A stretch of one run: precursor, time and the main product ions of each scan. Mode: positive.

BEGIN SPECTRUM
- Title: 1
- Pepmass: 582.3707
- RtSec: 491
#1 133.088 [7]
#2 200.952 [14]
#3 309.281 [38]
#4 310.283 [6]
#5 516.329 [6]
#6 580.360 [8]
#7 582.371 [1000]
END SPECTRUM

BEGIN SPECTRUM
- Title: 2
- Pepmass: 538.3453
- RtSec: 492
#1 200.953 [7]
#2 309.281 [46]
#3 310.287 [8]
#4 538.344 [1000]
END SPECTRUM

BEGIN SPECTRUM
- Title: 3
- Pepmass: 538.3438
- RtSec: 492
#1 200.952 [8]
#2 309.281 [43]
#3 310.285 [11]
#4 538.343 [1000]
END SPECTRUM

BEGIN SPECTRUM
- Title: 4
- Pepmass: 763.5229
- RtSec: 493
#1 763.523 [1000]
END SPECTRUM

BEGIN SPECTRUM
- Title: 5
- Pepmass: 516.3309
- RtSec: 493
#1 309.280 [60]
#2 310.286 [14]
#3 516.330 [1000]
END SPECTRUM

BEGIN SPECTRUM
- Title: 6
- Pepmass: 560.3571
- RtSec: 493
#1 90.979 [22]
#2 226.951 [22]
#3 309.277 [48]
#4 494.315 [36]
#5 494.820 [52]
#6 557.374 [24]
#7 558.377 [33]
#8 560.355 [1000]
END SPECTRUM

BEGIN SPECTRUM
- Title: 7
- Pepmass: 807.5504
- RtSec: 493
#1 158.961 [11]
#2 200.952 [21]
#3 216.925 [33]
#4 226.954 [24]
#5 284.269 [16]
#6 336.934 [17]
#7 764.496 [14]
#8 764.820 [17]
#9 774.479 [19]
#10 774.991 [21]
#11 804.518 [19]
#12 804.979 [15]
#13 805.068 [11]
#14 805.519 [14]
#15 807.548 [1000]
END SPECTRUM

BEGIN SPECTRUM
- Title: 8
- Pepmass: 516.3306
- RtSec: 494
#1 121.102 [5]
#2 309.280 [46]
#3 310.289 [8]
#4 516.330 [1000]
END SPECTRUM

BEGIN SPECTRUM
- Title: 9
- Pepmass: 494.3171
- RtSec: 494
#1 309.280 [41]
#2 310.285 [18]
#3 494.317 [1000]
END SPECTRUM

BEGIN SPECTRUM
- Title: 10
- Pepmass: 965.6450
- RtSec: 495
#1 309.281 [12]
#2 310.285 [7]
#3 965.645 [1000]
END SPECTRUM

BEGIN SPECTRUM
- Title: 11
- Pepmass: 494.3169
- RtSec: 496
#1 90.976 [7]
#2 128.953 [6]
#3 158.965 [9]
#4 309.284 [21]
#5 310.282 [6]
#6 494.316 [1000]
END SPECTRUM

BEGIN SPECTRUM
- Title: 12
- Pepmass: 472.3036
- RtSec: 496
#1 200.954 [54]
#2 309.281 [80]
#3 469.309 [23]
#4 472.303 [1000]
END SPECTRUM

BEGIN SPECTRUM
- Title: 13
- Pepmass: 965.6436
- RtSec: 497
#1 158.963 [17]
#2 200.952 [25]
#3 216.925 [12]
#4 226.952 [59]
#5 352.916 [17]
#6 368.894 [18]
#7 833.567 [54]
#8 834.580 [16]
#9 877.585 [28]
#10 963.620 [30]
#11 965.643 [1000]
END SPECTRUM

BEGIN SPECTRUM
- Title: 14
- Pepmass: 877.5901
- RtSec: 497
#1 309.283 [5]
#2 877.590 [1000]
END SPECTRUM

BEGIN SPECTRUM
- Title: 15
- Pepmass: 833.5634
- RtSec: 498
#1 833.564 [1000]
END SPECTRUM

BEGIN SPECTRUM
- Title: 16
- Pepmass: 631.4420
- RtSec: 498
#1 109.098 [12]
#2 158.964 [26]
#3 226.952 [44]
#4 301.212 [63]
#5 307.263 [14]
#6 313.205 [20]
#7 606.035 [17]
#8 606.375 [13]
#9 629.418 [21]
#10 631.442 [1000]
END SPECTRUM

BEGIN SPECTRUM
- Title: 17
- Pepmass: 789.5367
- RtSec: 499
#1 789.537 [1000]
END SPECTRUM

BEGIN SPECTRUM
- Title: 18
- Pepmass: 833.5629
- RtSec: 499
#1 833.563 [1000]
END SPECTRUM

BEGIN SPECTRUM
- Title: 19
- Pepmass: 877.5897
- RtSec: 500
#1 200.951 [39]
#2 216.924 [20]
#3 226.952 [41]
#4 336.928 [35]
#5 401.299 [55]
#6 410.862 [21]
#7 537.265 [41]
#8 745.510 [209]
#9 746.519 [63]
#10 747.506 [19]
#11 789.533 [26]
#12 875.563 [64]
#13 876.048 [31]
#14 877.589 [1000]
END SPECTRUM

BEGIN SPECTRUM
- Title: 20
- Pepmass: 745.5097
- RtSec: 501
#1 745.510 [1000]
END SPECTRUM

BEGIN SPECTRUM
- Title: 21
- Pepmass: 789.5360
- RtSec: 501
#1 401.305 [10]
#2 787.496 [14]
#3 787.996 [14]
#4 789.536 [1000]
END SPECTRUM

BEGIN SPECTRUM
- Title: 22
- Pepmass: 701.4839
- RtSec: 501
#1 701.484 [1000]
END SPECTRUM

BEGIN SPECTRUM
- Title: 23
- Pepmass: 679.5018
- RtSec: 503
#1 133.085 [39]
#2 200.951 [286]
#3 216.920 [59]
#4 218.921 [71]
#5 226.954 [74]
#6 295.225 [42]
#7 307.267 [48]
#8 309.279 [1000]
#9 310.284 [209]
#10 336.925 [91]
#11 613.435 [36]
#12 614.437 [35]
#13 642.408 [100]
#14 642.912 [57]
#15 647.893 [34]
#16 676.451 [70]
#17 677.399 [43]
#18 677.443 [79]
END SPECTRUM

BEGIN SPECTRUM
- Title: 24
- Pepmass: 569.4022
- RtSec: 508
#1 90.977 [77]
#2 158.964 [89]
#3 226.950 [166]
#4 567.357 [102]
#5 567.859 [96]
#6 569.404 [1000]
END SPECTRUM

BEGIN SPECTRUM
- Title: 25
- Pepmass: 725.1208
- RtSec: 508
#1 158.965 [58]
#2 174.953 [32]
#3 200.952 [36]
#4 216.922 [47]
#5 226.950 [48]
#6 307.263 [38]
#7 308.265 [33]
#8 680.078 [32]
#9 680.764 [167]
#10 681.098 [131]
#11 681.433 [63]
#12 710.440 [47]
#13 723.456 [32]
#14 725.121 [1000]
END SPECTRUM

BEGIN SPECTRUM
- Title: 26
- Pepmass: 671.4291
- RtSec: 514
#1 200.952 [234]
#2 216.920 [119]
#3 226.951 [99]
#4 264.933 [44]
#5 307.260 [37]
#6 311.291 [48]
#7 336.932 [37]
#8 515.820 [37]
#9 637.652 [47]
#10 647.398 [41]
#11 651.405 [58]
#12 652.078 [66]
#13 668.414 [49]
#14 669.325 [37]
#15 669.401 [47]
#16 671.428 [1000]
END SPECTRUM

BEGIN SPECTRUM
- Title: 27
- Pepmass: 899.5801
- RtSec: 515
#1 90.978 [33]
#2 140.069 [26]
#3 158.962 [43]
#4 200.952 [63]
#5 216.940 [23]
#6 226.952 [84]
#7 307.261 [133]
#8 352.897 [70]
#9 354.897 [28]
#10 420.904 [37]
#11 556.880 [24]
#12 866.559 [30]
#13 896.211 [31]
#14 896.576 [42]
#15 896.869 [31]
#16 897.558 [34]
#17 898.070 [24]
#18 899.581 [1000]
END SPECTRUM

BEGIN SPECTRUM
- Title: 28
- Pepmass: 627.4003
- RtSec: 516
#1 82.945 [9]
#2 128.952 [13]
#3 200.955 [14]
#4 216.923 [18]
#5 226.951 [34]
#6 311.298 [36]
#7 607.387 [17]
#8 623.894 [19]
#9 624.034 [72]
#10 625.032 [11]
#11 625.390 [9]
#12 627.400 [1000]
END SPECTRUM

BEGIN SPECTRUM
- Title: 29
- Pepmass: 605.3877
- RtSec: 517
#1 158.964 [9]
#2 200.951 [110]
#3 216.923 [22]
#4 311.293 [35]
#5 336.928 [9]
#6 601.872 [14]
#7 602.369 [9]
#8 603.390 [15]
#9 605.388 [1000]
END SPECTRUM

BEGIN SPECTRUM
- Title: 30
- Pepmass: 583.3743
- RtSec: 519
#1 128.953 [6]
#2 184.889 [8]
#3 252.873 [7]
#4 311.294 [31]
#5 583.373 [1000]
END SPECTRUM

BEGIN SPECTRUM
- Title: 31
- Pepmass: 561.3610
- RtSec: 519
#1 158.963 [10]
#2 311.295 [37]
#3 312.296 [8]
#4 559.519 [6]
#5 561.360 [1000]
END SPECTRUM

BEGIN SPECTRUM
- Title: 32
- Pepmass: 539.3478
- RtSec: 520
#1 200.951 [28]
#2 311.294 [28]
#3 312.299 [10]
#4 539.347 [1000]
END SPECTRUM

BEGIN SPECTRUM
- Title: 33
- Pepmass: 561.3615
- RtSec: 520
#1 158.964 [34]
#2 226.951 [35]
#3 311.292 [36]
#4 559.132 [23]
#5 559.518 [49]
#6 561.361 [1000]
END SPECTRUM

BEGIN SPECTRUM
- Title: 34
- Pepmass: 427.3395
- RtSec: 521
#1 90.976 [127]
#2 158.966 [81]
#3 184.890 [81]
#4 427.339 [1000]
END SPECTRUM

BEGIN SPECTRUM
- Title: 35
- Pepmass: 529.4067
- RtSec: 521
#1 190.922 [32]
#2 200.953 [40]
#3 311.295 [116]
#4 313.303 [20]
#5 527.306 [17]
#6 529.408 [1000]
END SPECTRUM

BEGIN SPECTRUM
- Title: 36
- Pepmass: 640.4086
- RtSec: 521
#1 140.069 [52]
#2 158.964 [45]
#3 283.261 [130]
#4 311.294 [58]
#5 378.922 [47]
#6 539.351 [59]
#7 637.383 [60]
#8 637.633 [63]
#9 637.887 [45]
#10 640.406 [1000]
END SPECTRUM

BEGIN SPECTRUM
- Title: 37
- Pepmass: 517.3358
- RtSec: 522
#1 311.296 [24]
#2 312.301 [5]
#3 517.335 [1000]
END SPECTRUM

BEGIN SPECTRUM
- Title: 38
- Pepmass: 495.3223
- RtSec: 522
#1 128.951 [14]
#2 140.066 [9]
#3 158.965 [27]
#4 184.891 [19]
#5 226.953 [17]
#6 311.294 [67]
#7 312.298 [14]
#8 495.322 [1000]
END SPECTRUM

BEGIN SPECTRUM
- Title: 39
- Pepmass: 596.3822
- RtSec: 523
#1 89.058 [7]
#2 200.952 [31]
#3 216.920 [8]
#4 312.325 [8]
#5 337.310 [26]
#6 495.324 [10]
#7 495.823 [10]
#8 593.368 [8]
#9 594.108 [7]
#10 596.382 [1000]
END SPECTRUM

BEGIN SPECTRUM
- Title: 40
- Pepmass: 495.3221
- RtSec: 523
#1 90.977 [26]
#2 158.967 [38]
#3 184.888 [48]
#4 226.950 [33]
#5 311.297 [27]
#6 495.322 [1000]
END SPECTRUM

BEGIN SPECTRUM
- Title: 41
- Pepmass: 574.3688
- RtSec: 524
#1 184.889 [9]
#2 200.952 [6]
#3 337.311 [23]
#4 574.369 [1000]
END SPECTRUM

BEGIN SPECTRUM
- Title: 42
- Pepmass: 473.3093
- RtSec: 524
#1 200.951 [128]
#2 473.309 [1000]
END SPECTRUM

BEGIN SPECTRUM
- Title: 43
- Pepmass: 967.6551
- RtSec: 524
#1 158.964 [54]
#2 200.954 [110]
#3 216.923 [57]
#4 226.953 [110]
#5 352.914 [56]
#6 378.916 [39]
#7 420.891 [37]
#8 488.888 [51]
#9 504.870 [37]
#10 964.619 [51]
#11 965.131 [55]
#12 965.635 [67]
#13 967.655 [1000]
END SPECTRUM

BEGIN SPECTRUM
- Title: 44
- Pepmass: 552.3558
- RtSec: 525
#1 158.966 [6]
#2 200.950 [5]
#3 337.308 [10]
#4 550.624 [22]
#5 552.355 [1000]
END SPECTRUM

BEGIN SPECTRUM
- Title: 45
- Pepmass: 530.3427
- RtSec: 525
#1 200.952 [15]
#2 337.311 [16]
#3 338.316 [7]
#4 530.342 [1000]
END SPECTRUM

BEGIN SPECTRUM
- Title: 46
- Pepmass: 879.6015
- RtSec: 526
#1 226.950 [6]
#2 877.575 [6]
#3 879.602 [1000]
END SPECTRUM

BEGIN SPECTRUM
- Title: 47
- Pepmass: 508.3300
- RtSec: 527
#1 89.060 [10]
#2 337.306 [24]
#3 437.234 [11]
#4 508.329 [1000]
END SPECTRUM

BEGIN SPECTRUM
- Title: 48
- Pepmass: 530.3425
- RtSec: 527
#1 158.966 [42]
#2 190.922 [28]
#3 200.950 [138]
#4 226.950 [39]
#5 337.316 [27]
#6 530.342 [1000]
END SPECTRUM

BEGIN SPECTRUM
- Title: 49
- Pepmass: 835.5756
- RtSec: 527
#1 158.963 [9]
#2 226.951 [16]
#3 362.926 [5]
#4 430.915 [5]
#5 833.554 [24]
#6 835.575 [1000]
END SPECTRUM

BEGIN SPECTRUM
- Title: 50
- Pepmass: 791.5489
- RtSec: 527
#1 789.532 [16]
#2 791.549 [1000]
END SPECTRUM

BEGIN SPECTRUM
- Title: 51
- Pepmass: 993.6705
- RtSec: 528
#1 158.964 [9]
#2 226.950 [24]
#3 338.311 [6]
#4 378.909 [12]
#5 420.884 [5]
#6 446.900 [6]
#7 456.832 [5]
#8 582.876 [7]
#9 791.554 [15]
#10 991.633 [7]
#11 993.669 [1000]
END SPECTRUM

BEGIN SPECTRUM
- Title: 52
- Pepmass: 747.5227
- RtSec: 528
#1 200.952 [11]
#2 747.523 [1000]
END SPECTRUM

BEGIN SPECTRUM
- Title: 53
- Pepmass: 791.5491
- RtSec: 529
#1 158.963 [6]
#2 200.948 [7]
#3 226.951 [8]
#4 769.482 [7]
#5 789.532 [168]
#6 791.549 [1000]
END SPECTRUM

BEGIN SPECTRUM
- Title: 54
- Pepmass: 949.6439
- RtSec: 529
#1 158.962 [6]
#2 200.949 [9]
#3 226.951 [17]
#4 947.629 [6]
#5 949.643 [1000]
END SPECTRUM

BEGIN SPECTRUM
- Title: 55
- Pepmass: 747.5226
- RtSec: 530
#1 90.978 [8]
#2 200.952 [78]
#3 216.924 [12]
#4 226.950 [20]
#5 307.265 [11]
#6 336.924 [14]
#7 472.901 [7]
#8 724.778 [9]
#9 725.118 [16]
#10 725.455 [9]
#11 744.484 [7]
#12 744.968 [10]
#13 745.507 [204]
#14 745.974 [8]
#15 747.522 [1000]
END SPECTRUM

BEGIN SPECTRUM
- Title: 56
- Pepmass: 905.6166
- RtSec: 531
#1 90.974 [6]
#2 158.963 [9]
#3 200.953 [8]
#4 226.950 [33]
#5 362.930 [13]
#6 430.917 [15]
#7 504.861 [8]
#8 881.546 [5]
#9 881.877 [9]
#10 903.607 [9]
#11 905.616 [1000]
END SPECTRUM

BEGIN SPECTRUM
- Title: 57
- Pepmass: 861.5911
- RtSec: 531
#1 859.570 [9]
#2 861.590 [1000]
END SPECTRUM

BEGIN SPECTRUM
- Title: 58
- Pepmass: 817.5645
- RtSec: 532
#1 226.952 [6]
#2 793.824 [5]
#3 815.548 [8]
#4 817.565 [1000]
END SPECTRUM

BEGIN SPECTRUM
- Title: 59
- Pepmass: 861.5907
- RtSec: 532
#1 158.963 [55]
#2 200.952 [43]
#3 226.954 [59]
#4 336.931 [24]
#5 524.822 [21]
#6 794.157 [19]
#7 796.516 [28]
#8 797.529 [16]
#9 837.524 [23]
#10 837.849 [49]
#11 838.191 [30]
#12 838.516 [22]
#13 838.853 [18]
#14 839.175 [17]
#15 858.534 [20]
#16 859.575 [46]
#17 861.591 [1000]
END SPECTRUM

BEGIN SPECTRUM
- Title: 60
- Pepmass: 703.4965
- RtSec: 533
#1 158.963 [124]
#2 200.951 [105]
#3 218.918 [45]
#4 226.951 [476]
#5 294.867 [41]
#6 307.263 [116]
#7 634.148 [43]
#8 680.765 [138]
#9 681.093 [48]
#10 681.432 [43]
#11 700.441 [85]
#12 700.487 [81]
#13 701.423 [71]
#14 701.481 [1000]
#15 703.496 [663]
END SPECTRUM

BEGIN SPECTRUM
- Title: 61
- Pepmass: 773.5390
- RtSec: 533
#1 226.952 [8]
#2 771.525 [8]
#3 773.539 [1000]
END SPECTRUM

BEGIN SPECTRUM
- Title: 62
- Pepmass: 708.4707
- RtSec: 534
#1 200.951 [19]
#2 307.262 [19]
#3 337.309 [97]
#4 338.313 [45]
#5 705.435 [31]
#6 705.513 [15]
#7 705.932 [15]
#8 706.449 [24]
#9 706.941 [26]
#10 708.469 [1000]
END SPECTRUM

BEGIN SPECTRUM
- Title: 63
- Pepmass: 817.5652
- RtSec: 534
#1 158.965 [45]
#2 200.950 [55]
#3 216.926 [52]
#4 226.952 [102]
#5 310.926 [49]
#6 329.242 [43]
#7 352.897 [45]
#8 752.493 [80]
#9 752.998 [52]
#10 769.470 [40]
#11 793.495 [58]
#12 793.824 [138]
#13 794.155 [72]
#14 794.508 [52]
#15 798.175 [58]
#16 813.855 [63]
#17 815.533 [46]
#18 817.564 [1000]
END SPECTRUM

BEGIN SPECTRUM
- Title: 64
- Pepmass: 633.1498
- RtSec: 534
#1 90.978 [28]
#2 158.963 [57]
#3 226.951 [103]
#4 329.243 [21]
#5 357.079 [19]
#6 631.406 [24]
#7 631.471 [24]
#8 633.148 [1000]
END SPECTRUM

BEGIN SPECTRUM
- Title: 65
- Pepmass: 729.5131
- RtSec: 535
#1 200.950 [6]
#2 226.947 [7]
#3 307.265 [10]
#4 727.504 [6]
#5 729.512 [1000]
END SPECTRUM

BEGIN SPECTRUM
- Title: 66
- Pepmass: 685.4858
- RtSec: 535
#1 216.922 [10]
#2 218.922 [6]
#3 226.952 [13]
#4 683.433 [7]
#5 683.922 [6]
#6 685.487 [1000]
END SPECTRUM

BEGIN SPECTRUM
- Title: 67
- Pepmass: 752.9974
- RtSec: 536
#1 216.922 [130]
#2 226.951 [143]
#3 352.809 [41]
#4 378.917 [35]
#5 650.727 [32]
#6 685.484 [114]
#7 686.492 [104]
#8 710.107 [42]
#9 749.475 [93]
#10 750.476 [55]
#11 751.483 [224]
#12 752.998 [1000]
END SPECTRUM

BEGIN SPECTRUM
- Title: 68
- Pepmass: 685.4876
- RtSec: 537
#1 158.965 [27]
#2 216.922 [88]
#3 218.921 [29]
#4 226.953 [86]
#5 353.282 [27]
#6 683.415 [32]
#7 683.458 [40]
#8 685.487 [1000]
END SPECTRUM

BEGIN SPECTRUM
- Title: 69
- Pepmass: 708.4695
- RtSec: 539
#1 90.978 [24]
#2 158.964 [30]
#3 174.956 [40]
#4 184.890 [28]
#5 200.951 [52]
#6 226.950 [62]
#7 232.912 [29]
#8 234.906 [28]
#9 242.845 [21]
#10 307.261 [24]
#11 310.923 [34]
#12 336.927 [22]
#13 368.885 [26]
#14 705.440 [39]
#15 706.437 [26]
#16 708.468 [1000]
END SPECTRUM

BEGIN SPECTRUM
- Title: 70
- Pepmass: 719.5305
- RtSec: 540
#1 158.963 [39]
#2 174.953 [103]
#3 200.952 [87]
#4 226.954 [62]
#5 242.942 [63]
#6 310.835 [33]
#7 310.926 [76]
#8 320.862 [44]
#9 378.914 [46]
#10 686.459 [73]
#11 686.964 [84]
#12 687.465 [53]
#13 695.438 [56]
#14 695.768 [79]
#15 696.100 [96]
#16 696.428 [39]
#17 717.436 [38]
#18 719.528 [1000]
END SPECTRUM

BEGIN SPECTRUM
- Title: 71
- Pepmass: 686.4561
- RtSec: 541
#1 158.963 [66]
#2 184.888 [34]
#3 216.923 [107]
#4 218.917 [41]
#5 226.951 [149]
#6 485.315 [39]
#7 655.431 [33]
#8 666.076 [69]
#9 666.422 [56]
#10 666.745 [38]
#11 683.442 [36]
#12 683.487 [34]
#13 684.433 [41]
#14 686.456 [1000]
END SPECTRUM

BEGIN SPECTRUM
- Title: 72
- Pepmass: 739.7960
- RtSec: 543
#1 200.951 [115]
#2 216.923 [103]
#3 226.952 [54]
#4 307.265 [46]
#5 640.040 [111]
#6 640.376 [68]
#7 640.580 [23]
#8 640.717 [58]
#9 695.442 [36]
#10 695.781 [63]
#11 708.463 [38]
#12 708.968 [25]
#13 736.513 [24]
#14 737.484 [34]
#15 737.971 [52]
#16 739.797 [1000]
END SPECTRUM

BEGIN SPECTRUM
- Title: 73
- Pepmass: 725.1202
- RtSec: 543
#1 158.964 [48]
#2 200.950 [66]
#3 226.950 [64]
#4 252.873 [21]
#5 320.862 [25]
#6 388.852 [21]
#7 453.317 [28]
#8 625.378 [130]
#9 625.707 [101]
#10 626.041 [45]
#11 680.760 [23]
#12 681.097 [47]
#13 681.427 [22]
#14 685.431 [26]
#15 722.467 [53]
#16 723.427 [23]
#17 723.467 [33]
#18 725.121 [1000]
END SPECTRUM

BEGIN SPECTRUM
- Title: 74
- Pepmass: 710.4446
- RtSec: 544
#1 174.950 [29]
#2 200.952 [78]
#3 216.941 [23]
#4 226.947 [46]
#5 232.911 [24]
#6 310.926 [22]
#7 336.924 [36]
#8 497.346 [22]
#9 610.694 [88]
#10 611.032 [88]
#11 611.365 [70]
#12 666.079 [38]
#13 666.421 [38]
#14 706.947 [22]
#15 707.459 [92]
#16 707.952 [40]
#17 708.468 [200]
#18 710.446 [1000]
END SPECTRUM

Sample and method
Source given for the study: Marine Sediment
Instrument: impact
Run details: extract: 50% methanol; material: marine reef sediment; method: C18 RP-UHPLC, positive mode, Bruker maXis Impact
Dataset: SEED Sediment Samples Dec 2018
